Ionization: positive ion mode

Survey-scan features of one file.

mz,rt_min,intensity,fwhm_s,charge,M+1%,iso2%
145.967,1.31,1.7e1,4,-,-,-
134.046,1.31,8.1e0,3,-,-,-
219.101,1.32,4.4e1,2,-,-,-
261.055,1.32,3.0e1,4,-,-,-
129.023,1.32,2.1e1,4,-,-,-
338.109,1.32,1.5e1,4,-,-,-
402.005,1.32,1.1e1,4,-,-,-
189.129,1.32,7.1e0,4,-,-,-
258.107,1.32,6.1e0,4,-,-,-
279.031,1.33,1.4e1,4,-,-,-
111.023,1.33,4.1e0,4,-,-,-
118.949,1.34,4.1e0,3,-,-,-
451.052,1.34,2.6e1,4,-,-,-
104.110,1.35,2.7e1,3,-,-,-
114.973,1.36,1.1e1,4,-,-,-
143.961,1.37,1.4e1,9,-,-,-
332.971,1.37,4.1e0,4,-,-,-
141.962,1.38,4.3e1,7,-,-,-
115.044,1.38,1.6e1,5,-,-,-
136.059,1.38,5.1e0,3,-,-,-
128.957,1.39,3.0e1,8,-,-,-
247.054,1.39,1.3e1,4,-,-,-
130.972,1.40,2.3e1,6,-,-,-
453.974,1.40,2.2e1,4,-,-,-
589.084,1.40,1.4e1,4,-,-,-
189.042,1.40,2.0e1,3,-,-,-
435.971,1.40,1.6e1,6,-,-,-
191.019,1.40,1.2e1,4,-,-,-
268.965,1.40,9.1e0,5,-,-,-
131.039,1.40,6.1e0,4,-,-,-
113.968,1.41,2.0e1,6,-,-,-
138.058,1.41,6.1e0,5,-,-,-
104.057,1.42,3.3e1,5,-,-,-
437.979,1.42,2.7e1,4,-,-,-
430.959,1.43,8.1e0,4,-,-,-
203.060,1.43,7.1e0,5,-,-,-
157.015,1.44,2.7e1,3,-,-,-
397.044,1.44,8.1e0,4,-,-,-
308.091,1.45,1.9e1,4,-,-,-
151.066,1.45,1.7e1,6,-,-,-
